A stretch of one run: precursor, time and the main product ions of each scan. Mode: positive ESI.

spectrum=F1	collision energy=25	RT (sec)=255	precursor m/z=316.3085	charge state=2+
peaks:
	140.1430  0.417
	214.9169  0.081
	232.9275  0.404
	250.9382  0.247
	252.8966  0.077
	255.9436  0.069
	266.8931  0.112
	270.9062  0.120
	279.7634  0.061
	316.3112  0.410
	492.4737  1.000
	493.4769  0.260
	518.4898  0.240
	519.4942  0.062
END

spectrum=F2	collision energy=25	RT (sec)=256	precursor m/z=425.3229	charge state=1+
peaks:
	80.9481  0.020
	83.0859  0.013
	90.9769  0.297
	95.0854  0.016
	109.1008  0.013
	135.1165  0.014
	220.9341  0.408
	226.9502  0.019
	288.9211  0.279
	298.8760  0.031
	357.9927  0.013
	380.3497  0.022
	384.2185  0.033
	425.3219  1.000
END

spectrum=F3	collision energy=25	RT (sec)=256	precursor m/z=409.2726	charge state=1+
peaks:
	80.9482  0.640
	90.9770  0.558
	158.9636  0.079
	220.9337  0.326
	272.9442  0.091
	282.9035  0.148
	340.2508  0.212
	340.8634  0.118
	350.8940  0.074
	368.2472  1.000
	381.2415  0.168
	386.2572  0.119
	392.3884  0.079
	409.2718  0.080
END

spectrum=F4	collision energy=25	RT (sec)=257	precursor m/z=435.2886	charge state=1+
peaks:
	80.9480  0.051
	90.9770  0.174
	107.9668  0.015
	155.0697  0.017
	158.9639  0.015
	220.9345  0.122
	282.9037  0.039
	288.9215  0.037
	301.2108  0.016
	348.2568  0.128
	350.8920  0.026
	366.2672  0.473
	389.2854  0.033
	394.2619  1.000
END

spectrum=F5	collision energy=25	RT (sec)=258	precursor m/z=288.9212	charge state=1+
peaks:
	90.9769  1.000
	220.9340  0.590
	288.9214  0.017
END

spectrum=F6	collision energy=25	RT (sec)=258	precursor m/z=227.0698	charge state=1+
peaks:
	84.9601  0.216
	90.9769  1.000
	102.9705  0.031
	125.0960  0.031
	125.9862  0.104
	143.9966  0.171
	158.9638  0.163
	162.0070  0.024
	163.0274  0.043
	167.0126  0.035
	184.0990  0.024
	186.0437  0.019
	189.1116  0.019
	191.1066  0.020
END

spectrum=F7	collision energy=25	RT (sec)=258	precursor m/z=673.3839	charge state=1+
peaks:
	80.9480  0.024
	89.0600  0.041
	90.9766  0.047
	213.9887  0.042
	253.1301  0.062
	279.1103  0.044
	339.2859  0.054
	357.0870  0.025
	494.3296  0.096
	514.3506  0.434
	541.3600  0.024
	595.4072  0.830
	629.3922  0.051
	673.3840  1.000
END

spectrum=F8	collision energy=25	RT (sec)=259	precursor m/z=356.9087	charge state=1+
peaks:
	80.9480  0.022
	90.9770  0.630
	158.9636  0.044
	168.1929  0.011
	209.2108  0.010
	215.0800  0.015
	215.0995  0.017
	220.9341  1.000
	226.9509  0.028
	261.9624  0.011
	287.0076  0.013
	288.9214  0.426
	328.8612  0.030
END

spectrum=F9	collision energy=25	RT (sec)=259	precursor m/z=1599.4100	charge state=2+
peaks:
	85.9418  0.099
	86.0913  0.095
	90.9770  0.119
	175.1198  0.124
	301.2102  0.125
	314.1453  0.092
	586.3083  1.000
	587.3101  0.140
	699.3781  0.127
	770.4318  0.130
	850.7256  0.115
	958.5040  0.123
	1527.2484  0.105
	1528.8735  0.092
END

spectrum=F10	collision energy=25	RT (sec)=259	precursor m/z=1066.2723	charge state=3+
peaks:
	86.0967  0.115
	159.0918  0.275
	215.1311  0.128
	361.1948  0.078
	586.3080  1.000
	587.3108  0.174
	699.3908  0.261
	700.3933  0.106
	764.4228  0.093
	770.4294  0.124
	871.4727  0.126
	958.5065  0.140
	998.1956  0.107
	1057.5813  0.094
END

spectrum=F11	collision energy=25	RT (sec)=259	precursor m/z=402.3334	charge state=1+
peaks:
	80.9481  0.025
	90.9770  0.145
	204.9560  0.026
	213.9498  0.016
	213.9707  0.034
	220.9345  0.113
	266.9271  0.025
	283.2600  0.029
	284.9373  0.018
	288.9217  0.025
	294.8811  0.022
	334.9142  0.057
	385.0818  0.019
	402.3333  1.000
END

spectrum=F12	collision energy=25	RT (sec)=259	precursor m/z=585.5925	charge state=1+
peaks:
	90.9769  0.047
	142.1619  0.014
	214.1013  0.023
	214.1225  0.037
	218.9562  0.014
	256.2624  0.208
	263.2584  0.015
	284.2945  0.137
	300.2893  0.045
	312.3252  0.203
	328.3195  0.018
	340.3623  0.016
	356.3504  0.039
	585.5918  1.000
END

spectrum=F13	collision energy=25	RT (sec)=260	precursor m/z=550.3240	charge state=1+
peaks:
	80.9482  0.042
	90.9768  0.090
	184.0727  0.092
	211.1349  0.095
	220.9344  0.035
	227.0632  1.000
	256.2642  0.057
	269.1107  0.202
	278.8935  0.038
	288.9212  0.102
	324.1773  0.613
	344.8979  0.058
	509.1151  0.043
	550.3238  0.777
END

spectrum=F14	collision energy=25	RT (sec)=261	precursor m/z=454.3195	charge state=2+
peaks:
	90.9769  0.895
	95.0856  0.168
	214.3392  0.227
	220.9345  0.271
	238.9073  0.164
	282.9041  0.549
	300.9150  0.153
	306.8914  0.185
	332.2914  0.196
	336.8855  0.185
	366.2676  0.272
	386.8611  0.188
	394.2625  1.000
	413.2653  0.405
END

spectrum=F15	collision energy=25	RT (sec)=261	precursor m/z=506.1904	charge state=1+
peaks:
	80.9482  0.045
	90.9770  1.000
	131.8690  0.023
	164.9192  0.024
	220.9339  0.187
	250.2527  0.051
	258.3174  0.023
	288.9214  0.161
	289.9267  0.026
	301.2117  0.164
	358.0755  0.026
	477.7801  0.037
	488.4793  0.049
	506.1912  0.068
END

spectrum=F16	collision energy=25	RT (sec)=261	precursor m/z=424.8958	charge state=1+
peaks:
	80.9483  0.029
	90.9770  0.552
	95.0856  0.066
	96.9217  0.027
	158.9631  0.037
	216.1261  0.028
	220.9341  1.000
	226.9503  0.039
	239.1486  0.030
	288.9215  0.744
	288.9586  0.035
	356.8464  0.049
	374.8598  0.030
	378.8388  0.033
END

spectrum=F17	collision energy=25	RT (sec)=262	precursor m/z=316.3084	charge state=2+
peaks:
	140.1431  0.468
	203.1275  0.072
	214.9173  0.137
	232.9276  0.611
	250.9382  0.372
	252.8959  0.144
	255.9436  0.098
	266.8922  0.199
	270.9053  0.173
	316.3123  0.467
	492.4737  1.000
	493.4776  0.246
	518.4904  0.238
	519.4918  0.086
END

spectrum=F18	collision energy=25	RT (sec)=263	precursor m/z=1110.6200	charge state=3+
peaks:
	159.0913  0.321
	214.6955  0.131
	586.3070  1.000
	587.3116  0.390
	699.3922  0.222
	700.3926  0.159
	866.4856  0.143
	871.4827  0.162
	958.5079  0.157
	959.5051  0.183
	960.5156  0.154
	1057.5758  0.186
	1299.7029  0.111
	2252.0398  0.144
END

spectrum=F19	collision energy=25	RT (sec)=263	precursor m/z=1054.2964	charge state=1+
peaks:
	90.9762  0.118
	91.0576  0.185
	167.0546  0.252
	221.0853  0.146
	225.0425  0.297
	239.0942  0.544
	285.0096  0.177
	299.0606  0.982
	301.2081  0.127
	355.0683  1.000
	359.0283  0.590
	373.0808  0.143
	415.0364  0.162
	429.0865  0.197
END

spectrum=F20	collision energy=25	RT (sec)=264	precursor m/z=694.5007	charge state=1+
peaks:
	86.0965  0.032
	90.9769  0.017
	104.1067  0.013
	110.0714  0.015
	123.0790  0.029
	124.0868  0.029
	124.9993  0.011
	184.0729  1.000
	204.0061  0.024
	496.3387  0.014
	694.5043  0.058
END

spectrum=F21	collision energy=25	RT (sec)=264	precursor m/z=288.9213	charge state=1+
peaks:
	90.9769  1.000
	220.9340  0.595
	288.9216  0.017
END

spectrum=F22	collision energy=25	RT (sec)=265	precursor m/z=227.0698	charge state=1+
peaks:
	84.9601  0.203
	90.9769  1.000
	102.9705  0.035
	125.0962  0.026
	125.9861  0.108
	143.9966  0.167
	158.9638  0.166
	162.0069  0.021
	163.0273  0.050
	167.0125  0.037
	184.0987  0.017
	186.0431  0.023
	189.1113  0.021
	191.1058  0.019
END

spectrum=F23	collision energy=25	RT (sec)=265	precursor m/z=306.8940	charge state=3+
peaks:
	90.9769  1.000
	107.9668  0.010
	158.9640  0.096
	216.8990  0.083
	238.9069  0.203
	242.8692  0.012
	260.8885  0.065
	266.8935  0.020
	271.1685  0.013
	275.2000  0.013
	289.1805  0.073
	289.2136  0.013
	289.2526  0.012
END

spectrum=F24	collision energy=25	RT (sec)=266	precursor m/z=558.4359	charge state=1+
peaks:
	256.2628  0.341
	558.4353  1.000
END

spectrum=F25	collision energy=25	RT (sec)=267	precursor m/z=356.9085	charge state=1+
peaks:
	80.9484  0.021
	81.0701  0.015
	83.0859  0.014
	90.9770  0.581
	158.9635  0.029
	220.9341  1.000
	226.9519  0.022
	261.9602  0.011
	288.9212  0.466
	328.8623  0.026
END

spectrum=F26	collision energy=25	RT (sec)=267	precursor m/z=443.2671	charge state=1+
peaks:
	90.9769  0.304
	158.9641  0.164
	220.9345  0.062
	226.9516  0.063
	238.9074  0.067
	260.8892  0.042
	306.8954  0.042
	323.2246  0.260
	341.2355  1.000
	359.2461  0.200
	364.2513  0.107
	383.2830  0.036
	397.2621  0.199
	443.2659  0.207
END

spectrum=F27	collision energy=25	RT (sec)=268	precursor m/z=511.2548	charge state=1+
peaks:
	90.9770  0.200
	97.0258  0.053
	158.9642  0.069
	198.9883  0.255
	216.7999  0.042
	220.9339  0.061
	226.9510  0.055
	294.8781  0.068
	306.8938  0.104
	381.2953  0.141
	391.2116  0.335
	409.2214  0.047
	419.2443  0.056
	465.2491  1.000
END

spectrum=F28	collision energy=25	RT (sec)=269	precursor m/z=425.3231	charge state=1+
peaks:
	80.9482  0.009
	81.0701  0.007
	90.9769  0.155
	95.0855  0.016
	220.9340  0.215
	288.9210  0.142
	289.9254  0.008
	298.8771  0.017
	341.2356  0.006
	342.2386  0.010
	357.9274  0.007
	357.9928  0.009
	407.2946  0.008
	425.3226  1.000
END

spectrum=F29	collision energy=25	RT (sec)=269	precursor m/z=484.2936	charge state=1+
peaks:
	90.9767  0.032
	214.1298  0.025
	220.9336  0.036
	323.2249  0.273
	341.2357  1.000
	359.2461  0.180
	364.2499  0.090
	383.2809  0.039
	397.2616  0.294
	415.2723  0.037
	425.2552  0.020
	438.2867  0.040
	443.2673  0.578
	484.2901  0.027
END

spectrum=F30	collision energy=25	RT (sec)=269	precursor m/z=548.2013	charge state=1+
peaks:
	90.9769  1.000
	214.2010  0.031
	220.9340  0.028
	221.9197  0.173
	262.9226  0.037
	264.2675  0.037
	282.9056  0.039
	329.2413  0.234
	350.8911  0.034
	360.1717  0.028
	407.1850  0.106
	475.1721  0.998
	480.2119  0.036
	548.2006  0.122
END

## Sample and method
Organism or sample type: Homo sapiens
Instrument: ABI Sciex 6600 TripleTOF
Run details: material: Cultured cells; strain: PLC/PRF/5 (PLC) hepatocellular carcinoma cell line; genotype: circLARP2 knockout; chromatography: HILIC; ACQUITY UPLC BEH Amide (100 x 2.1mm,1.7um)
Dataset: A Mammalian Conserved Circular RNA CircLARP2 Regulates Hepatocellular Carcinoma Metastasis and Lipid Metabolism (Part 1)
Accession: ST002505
